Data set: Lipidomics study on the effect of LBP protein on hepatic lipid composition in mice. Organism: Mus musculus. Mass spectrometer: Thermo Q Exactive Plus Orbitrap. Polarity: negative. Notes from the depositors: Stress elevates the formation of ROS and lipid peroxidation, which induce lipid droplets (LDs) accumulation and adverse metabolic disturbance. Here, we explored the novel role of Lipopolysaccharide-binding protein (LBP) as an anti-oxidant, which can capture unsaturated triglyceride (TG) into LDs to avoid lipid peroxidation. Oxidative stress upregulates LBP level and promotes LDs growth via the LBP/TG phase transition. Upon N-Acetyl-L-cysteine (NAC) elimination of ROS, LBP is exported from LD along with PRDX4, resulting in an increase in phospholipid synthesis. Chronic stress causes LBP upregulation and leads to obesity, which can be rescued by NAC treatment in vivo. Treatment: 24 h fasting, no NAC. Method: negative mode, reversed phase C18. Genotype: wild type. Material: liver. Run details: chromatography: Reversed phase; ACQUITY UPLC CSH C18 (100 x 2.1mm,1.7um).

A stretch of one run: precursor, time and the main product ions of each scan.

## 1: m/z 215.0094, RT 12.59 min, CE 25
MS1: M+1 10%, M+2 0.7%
productMz = { 215.0093,215.0484,215.0583,215.1271 };
rel = { 1.00,0.01,0.01,0.01 };

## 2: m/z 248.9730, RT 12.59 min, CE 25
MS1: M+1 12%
productMz = { 112.9846,248.9729 };
rel = { 0.02,1.00 };

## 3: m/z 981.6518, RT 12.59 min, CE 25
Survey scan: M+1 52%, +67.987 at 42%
productMz = { 112.9846,180.9724,301.2385,785.6540 };
rel = { 1.00,0.11,0.01,0.22 };

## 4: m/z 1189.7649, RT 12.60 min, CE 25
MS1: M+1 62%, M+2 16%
productMz = { 78.9578,152.9950,171.0056,279.2327,281.2497,283.2642,301.2245,415.2264,417.2419,419.2570,433.2350,435.2514,437.2668,697.4709,699.4948,753.4969,1097.2028,1189.7676 };
rel = { 0.23,1.00,0.05,0.32,0.19,0.13,0.09,0.16,0.06,0.08,0.26,0.24,0.03,0.14,0.14,0.03,0.03,0.73 };

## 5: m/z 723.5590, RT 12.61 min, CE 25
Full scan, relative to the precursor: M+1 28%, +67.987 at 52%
productMz = { 152.9955,270.1817,281.2482,283.2649,301.2067,303.2332,350.2794,451.9763 };
rel = { 0.42,0.31,0.37,1.00,0.50,0.59,0.31,0.31 };

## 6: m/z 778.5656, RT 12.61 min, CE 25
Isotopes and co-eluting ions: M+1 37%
productMz = { 112.9846,115.9198,119.8496,158.9747,161.0032,255.2327,301.2148,303.2319,331.2648,718.5421 };
rel = { 0.39,0.48,0.11,0.39,0.12,1.00,0.12,0.28,0.16,0.39 };

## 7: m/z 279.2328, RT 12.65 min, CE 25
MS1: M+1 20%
productMz = { 110.9347,279.2328 };
rel = { 0.02,1.00 };

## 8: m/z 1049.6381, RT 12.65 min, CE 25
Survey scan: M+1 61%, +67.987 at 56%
productMz = { 112.9846,121.1046,159.0100,180.9724,182.1684,228.9138,229.1761,248.9605,425.9969,652.8747,785.6620 };
rel = { 1.00,0.03,0.03,0.11,0.03,0.05,0.03,0.11,0.03,0.03,0.05 };

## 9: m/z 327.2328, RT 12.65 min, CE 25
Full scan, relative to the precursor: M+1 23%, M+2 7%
productMz = { 75.0077,102.9100,113.8566,283.2431,301.2263,327.2287 };
rel = { 0.19,0.19,0.17,0.82,0.60,1.00 };

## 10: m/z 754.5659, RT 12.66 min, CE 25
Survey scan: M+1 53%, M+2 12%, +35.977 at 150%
productMz = { 89.0232,96.9993,99.9239,100.9323,104.0453,115.9197,158.9746,394.8841 };
rel = { 0.18,0.06,0.07,0.07,0.07,1.00,0.76,0.07 };

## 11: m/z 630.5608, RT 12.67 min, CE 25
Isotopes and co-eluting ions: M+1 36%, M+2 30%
productMz = { 85.0175,212.7881,292.0096,301.2017,301.2362 };
rel = { 0.53,0.57,0.58,0.82,1.00 };

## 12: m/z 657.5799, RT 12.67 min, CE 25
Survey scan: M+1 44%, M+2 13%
productMz = { 110.9324,214.0995,270.8523,347.1820 };
rel = { 0.93,0.93,1.00,0.96 };

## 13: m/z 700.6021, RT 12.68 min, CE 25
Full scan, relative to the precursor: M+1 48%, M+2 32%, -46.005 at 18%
productMz = { 110.9371,301.2271,664.6215,700.6023 };
rel = { 0.16,0.46,0.37,1.00 };

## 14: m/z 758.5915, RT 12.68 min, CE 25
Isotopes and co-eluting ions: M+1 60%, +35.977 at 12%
productMz = { 112.9845,137.9081,169.1458,301.2006,301.2349,314.3291,587.3738 };
rel = { 1.00,0.07,0.08,0.10,0.18,0.09,0.10 };

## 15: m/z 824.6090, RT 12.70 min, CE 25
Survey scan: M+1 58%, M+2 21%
productMz = { 99.9244,100.9326,115.9197,116.9278,158.9746,167.0398,190.2429,264.8816,301.2091,301.2448,303.2337,312.9410,382.3643 };
rel = { 0.03,0.10,1.00,0.02,0.86,0.01,0.01,0.01,0.03,0.02,0.02,0.01,0.01 };

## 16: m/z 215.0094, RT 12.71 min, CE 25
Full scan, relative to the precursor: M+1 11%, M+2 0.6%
productMz = { 214.9597,215.0093,215.0484,215.0574,215.1274 };
rel = { 0.01,1.00,0.01,0.01,0.01 };

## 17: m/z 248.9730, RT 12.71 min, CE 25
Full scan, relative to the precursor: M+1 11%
productMz = { 112.9846,248.9729 };
rel = { 0.05,1.00 };

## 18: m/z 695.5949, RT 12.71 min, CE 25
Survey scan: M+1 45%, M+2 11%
productMz = { 104.0800,110.9362,301.2093,301.2429,649.6322 };
rel = { 0.37,0.41,0.97,0.51,1.00 };

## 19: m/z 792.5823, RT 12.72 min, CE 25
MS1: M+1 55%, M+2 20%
productMz = { 99.9246,100.9324,115.9196,116.9272,126.9042,132.9219,158.9746,279.2334,283.2643,301.2007,301.2381,328.2323,329.2494 };
rel = { 0.03,0.08,1.00,0.03,0.05,0.02,0.78,0.01,0.01,0.01,0.02,0.01,0.03 };

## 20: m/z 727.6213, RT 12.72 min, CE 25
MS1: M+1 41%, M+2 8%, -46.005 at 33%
productMz = { 86.0454,104.8752,120.8630,152.0117,301.2120,473.6606,649.5096 };
rel = { 0.34,0.37,0.33,0.33,1.00,0.35,0.32 };

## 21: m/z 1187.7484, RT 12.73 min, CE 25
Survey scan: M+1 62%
productMz = { 78.9580,96.9683,112.9849,131.9714,152.9949,171.0058,230.1152,279.2330,280.2365,281.2479,415.2255,417.2387,433.2367,434.2428,435.2519,695.4634,697.4842,1187.7462 };
rel = { 0.18,0.03,0.03,0.03,1.00,0.03,0.03,0.39,0.08,0.11,0.20,0.04,0.31,0.05,0.11,0.06,0.17,0.60 };

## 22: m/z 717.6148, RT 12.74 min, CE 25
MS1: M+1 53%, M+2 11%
productMz = { 83.0237,84.0080,301.1996,301.2332,390.3764,490.1446,619.3475,632.5984,670.3817 };
rel = { 0.33,1.00,0.08,0.15,0.12,0.08,0.06,0.32,0.07 };

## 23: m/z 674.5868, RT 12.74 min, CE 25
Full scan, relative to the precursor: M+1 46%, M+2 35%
productMz = { 111.9197,245.8042,301.2176,638.6108,674.5900 };
rel = { 0.23,0.23,0.87,0.59,1.00 };

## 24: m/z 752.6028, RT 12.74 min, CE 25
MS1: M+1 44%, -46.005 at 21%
productMz = { 87.0079,110.9363,112.9845,210.7963,301.2222,356.9428,424.3956 };
rel = { 0.01,0.02,1.00,0.02,0.05,0.02,0.02 };

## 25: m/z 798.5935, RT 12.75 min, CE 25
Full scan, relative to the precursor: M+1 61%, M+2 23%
productMz = { 77.0779,100.9328,110.9360,115.9197,138.9503,158.9747,168.0410,279.2324,301.2218,310.7494,410.2908,508.3739 };
rel = { 0.03,0.09,0.03,1.00,0.03,0.83,0.04,0.06,0.06,0.03,0.03,0.03 };

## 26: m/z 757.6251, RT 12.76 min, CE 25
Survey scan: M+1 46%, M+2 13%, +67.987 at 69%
productMz = { 78.9577,123.0109,140.0112,229.1504,255.2336,301.1653,301.2279,302.1660,303.1649,309.2798,310.2834,337.3122,338.3167,757.6211 };
rel = { 0.05,0.02,0.13,0.02,0.02,0.04,0.02,0.03,0.04,0.19,0.15,0.03,0.04,1.00 };

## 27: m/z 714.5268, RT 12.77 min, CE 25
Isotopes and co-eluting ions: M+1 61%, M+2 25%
productMz = { 78.9178,80.9157,110.9425,144.9008,220.1715,255.2332,279.2334,297.1490,668.6242,714.5178 };
rel = { 0.08,1.00,0.04,0.04,0.04,0.14,0.49,0.04,0.10,0.13 };

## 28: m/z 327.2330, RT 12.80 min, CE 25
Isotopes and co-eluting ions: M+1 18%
productMz = { 75.0076,146.9379,283.2428,301.2160,327.2289 };
rel = { 0.24,0.17,0.66,0.47,1.00 };

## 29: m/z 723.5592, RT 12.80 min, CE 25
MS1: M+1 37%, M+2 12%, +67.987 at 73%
productMz = { 84.0077,89.0232,110.9502,112.9846,152.9947,168.0619,251.0316,283.2644,301.2319,303.2344,350.7650,419.2573,638.6115 };
rel = { 0.30,0.93,0.23,1.00,0.27,0.24,0.20,0.54,0.22,0.33,0.21,0.27,0.21 };

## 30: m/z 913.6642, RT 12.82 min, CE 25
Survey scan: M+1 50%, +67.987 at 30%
productMz = { 112.9846,249.0782,278.1447,301.2179,785.6503 };
rel = { 1.00,0.04,0.04,0.15,0.25 };
